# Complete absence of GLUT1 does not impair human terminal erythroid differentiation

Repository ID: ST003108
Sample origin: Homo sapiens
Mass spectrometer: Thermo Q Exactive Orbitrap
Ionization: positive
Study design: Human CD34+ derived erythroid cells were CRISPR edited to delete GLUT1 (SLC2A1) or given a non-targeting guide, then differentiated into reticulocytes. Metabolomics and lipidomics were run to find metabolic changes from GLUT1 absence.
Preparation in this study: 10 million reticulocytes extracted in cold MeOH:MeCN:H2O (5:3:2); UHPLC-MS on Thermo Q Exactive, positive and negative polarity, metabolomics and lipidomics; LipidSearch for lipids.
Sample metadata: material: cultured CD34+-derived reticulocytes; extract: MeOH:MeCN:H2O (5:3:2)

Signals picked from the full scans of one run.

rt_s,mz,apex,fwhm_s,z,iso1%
36,190.9117,5.2e5,2,-,-
36,734.8098,4.2e5,1,-,-
36,274.8728,3.7e5,1,-,-
36,326.8862,3.2e5,2,-,-
36,122.9247,3.1e6,2,-,-
36,420.8842,1.8e6,1,-,-
36,488.8717,1.1e6,1,-,-
36,254.8990,9.5e5,1,-,-
36,255.9776,8.0e5,2,-,-
36,692.8329,7.6e5,1,-,-
36,322.8863,6.9e5,1,-,-
36,124.9227,5.5e5,2,-,-
36,487.0314,5.2e5,2,-,-
36,186.9118,3.4e5,2,-,-
36,682.8024,2.9e5,1,-,-
36,216.9225,1.3e7,1,-,-
36,232.8964,8.2e6,1,-,-
36,164.9299,4.8e6,8,-,-
36,218.9196,4.3e6,1,-,-
36,234.8936,3.3e6,1,-,-
36,351.0568,3.0e6,1,-,-
36,248.8703,2.4e6,1,-,-
36,189.1595,2.0e6,3,1,10
36,180.9037,1.9e6,9,-,-
36,352.8970,1.8e6,1,-,-
36,419.0440,1.6e6,1,-,-
36,250.8676,9.8e5,1,-,-
36,435.0180,6.0e5,1,-,-
36,244.8703,4.6e5,1,-,-
36,284.9096,3.9e5,1,-,-
36,300.8837,3.7e5,1,-,-
36,271.9514,3.3e5,1,-,-
36,158.1650,3.2e5,3,-,-
37,283.0694,2.6e7,2,1,8
37,299.0433,2.6e7,2,1,8
37,112.8960,5.7e6,2,-,-
37,315.0172,4.5e6,1,-,-
37,206.8937,2.8e6,2,-,-
37,280.0917,2.3e6,1,-,-
37,222.8676,2.1e6,1,-,-
37,208.8907,2.0e6,1,-,-
37,224.8647,1.5e6,1,-,-
37,114.8930,1.5e6,2,-,-
37,120.0034,1.3e6,2,-,-
37,296.0656,1.2e6,1,-,-
37,559.1238,1.1e6,2,-,-
37,367.0308,1.0e6,1,-,-
37,543.1497,1.0e6,2,1,16
37,211.1415,9.8e5,1,-,-
37,152.0681,8.1e5,1,-,-
37,264.8521,7.4e5,1,-,-
37,409.0153,7.3e5,1,-,-
37,317.0152,6.5e5,1,-,-
37,238.8415,6.5e5,1,-,-
37,148.9352,5.5e5,1,-,-
37,240.8386,5.1e5,1,-,-
37,274.8808,5.1e5,1,-,-
37,135.9771,4.3e5,2,-,-
37,210.8878,3.3e5,2,-,-
37,261.0875,5.3e7,2,1,9
37,80.9485,1.3e7,3,-,-
37,96.9223,7.1e6,2,-,-
37,98.9192,2.0e6,3,-,-
37,134.0188,7.7e5,2,-,-
37,266.8491,7.3e5,1,-,-
37,123.5944,5.4e5,4,-,-
37,282.8232,4.1e5,1,-,-
37,150.0137,4.1e5,3,-,-
37,216.0840,3.6e5,1,-,-
37,122.0714,3.4e5,1,-,-
37,239.1056,6.8e7,2,1,8
37,277.0614,4.8e7,2,1,8
37,219.0263,1.8e7,2,1,7
37,477.2041,5.3e6,1,1,18
37,82.9456,4.9e6,3,-,-
37,169.0582,4.0e6,2,1,5
37,341.0280,3.8e6,2,1,8
37,191.0401,3.3e6,3,1,7
37,398.9866,2.0e6,2,1,9
37,225.0343,1.8e6,1,-,-
37,185.0321,1.4e6,2,-,-
37,357.0019,1.3e6,2,1,9
37,207.0141,1.1e6,3,-,-
37,456.9450,1.0e6,2,-,-
37,76.0401,9.5e5,2,-,-
37,414.9604,9.3e5,2,-,-
37,458.9420,9.1e5,2,-,-
37,151.0477,8.7e5,2,-,-
37,521.1680,8.3e5,2,1,22
37,222.8884,7.8e5,7,-,-
37,377.0046,7.6e5,2,-,-
37,474.9162,7.3e5,2,-,-
37,416.9574,7.3e5,2,-,-
37,156.0767,6.6e5,2,-,-
37,379.0015,6.5e5,2,-,-
37,472.9191,5.5e5,2,-,-
37,152.0317,5.3e5,2,-,-
37,516.9006,5.1e5,2,-,-
37,246.1809,4.8e5,3,-,-
37,104.9927,4.7e5,1,-,-
37,590.8332,4.6e5,2,-,-
37,288.7682,4.6e5,2,-,-
37,238.8623,4.3e5,8,-,-
37,156.8774,4.1e5,3,-,-
37,514.9036,4.1e5,2,-,-
37,532.8747,4.0e5,2,-,-
37,574.8590,4.0e5,2,-,-
37,296.8208,3.9e5,4,-,-
37,280.8468,3.8e5,4,-,-
37,265.1114,3.7e5,1,-,-
37,592.8298,3.5e5,2,-,-
37,176.0916,3.4e5,2,-,-
37,178.0086,3.4e5,4,-,-
37,460.9387,3.4e5,2,-,-
37,518.8978,3.3e5,2,-,-
37,177.0245,3.2e5,3,-,-
37,601.1085,3.2e5,1,-,-
37,175.1188,3.2e5,2,-,-
37,530.8774,3.1e5,2,-,-
37,576.8561,2.9e5,2,-,-
37,194.1022,2.9e5,1,-,-
37,290.7655,2.9e5,2,-,-
37,534.8718,2.8e5,1,-,-
38,203.0522,1.3e8,3,1,7
38,104.1073,6.5e7,2,1,5
38,383.1154,8.0e6,2,1,16
38,130.0499,6.7e6,2,1,6
38,90.0556,6.2e6,2,1,4
38,147.0763,6.0e6,2,1,7
38,499.1859,4.7e6,1,1,17
38,198.8619,2.6e6,3,-,-
38,196.8649,2.6e6,3,-,-
38,515.1600,2.3e6,1,-,-
38,148.0603,2.2e6,2,1,7
38,256.8204,2.0e6,2,-,-
38,138.9064,1.8e6,3,-,-
38,441.1507,1.5e6,2,-,-
38,318.9694,1.5e6,3,-,-
38,254.8233,1.5e6,2,-,-
38,212.8388,1.3e6,3,-,-
38,214.8358,1.3e6,3,-,-
38,140.9034,1.3e6,3,-,-
38,120.0657,1.3e6,2,-,-
38,272.7943,1.2e6,2,-,-
38,320.9665,1.1e6,3,-,-
38,258.8175,1.0e6,2,-,-
38,150.1124,9.0e5,2,-,-
38,270.7972,8.9e5,2,-,-
38,376.9280,8.5e5,2,-,-
38,184.0732,7.6e5,2,-,-
38,164.0292,7.5e5,3,-,-
38,200.8590,7.5e5,3,-,-
38,192.0240,7.1e5,3,-,-
38,205.0680,6.9e5,3,-,-
38,84.0451,6.7e5,2,-,-
38,274.7913,6.5e5,2,-,-
38,330.7528,6.4e5,2,-,-
38,314.7789,6.4e5,2,-,-
38,154.8803,6.0e5,3,-,-
38,102.0554,5.9e5,2,-,-
38,403.0281,5.8e5,3,-,-
38,372.7376,5.5e5,2,-,-
38,463.1325,5.3e5,2,-,-
38,388.7113,5.0e5,2,-,-
38,494.8419,4.8e5,3,-,-
38,312.7817,4.8e5,2,-,-
38,332.7499,4.8e5,2,-,-
38,390.7084,4.6e5,2,-,-
38,134.0448,4.6e5,3,-,-
38,448.6670,4.5e5,2,-,-
38,316.7760,4.3e5,2,-,-
38,170.0422,4.3e5,2,-,-
38,328.7557,4.3e5,2,-,-
38,357.2490,4.1e5,2,-,-
38,374.7346,3.8e5,2,-,-
38,214.0061,3.7e5,3,-,-
38,446.6699,3.7e5,2,-,-
38,370.7405,3.6e5,2,-,-
38,492.8452,3.6e5,2,-,-
38,240.1038,3.6e5,3,-,-
38,496.8387,3.4e5,2,-,-
38,386.7142,3.3e5,2,-,-
38,432.6933,3.2e5,2,-,-
38,430.6960,3.1e5,2,-,-
38,365.1050,3.1e5,2,-,-
38,753.2570,3.0e5,2,-,-
38,179.1282,3.0e5,1,-,-
38,106.0503,3.0e5,3,-,-
38,105.1045,2.9e5,1,-,-
38,255.1006,2.8e5,2,-,-
38,162.1123,1.9e7,2,1,8
38,378.9248,7.7e5,3,-,-
38,380.9695,2.9e5,5,-,-
38,132.0766,6.9e7,2,1,5
38,370.1750,4.7e6,2,1,12
38,129.0659,3.6e6,2,-,-
38,118.0865,2.5e6,3,1,4
38,133.0738,8.1e5,2,-,-
38,114.0665,5.9e5,2,-,-
38,367.1642,3.4e5,2,-,-
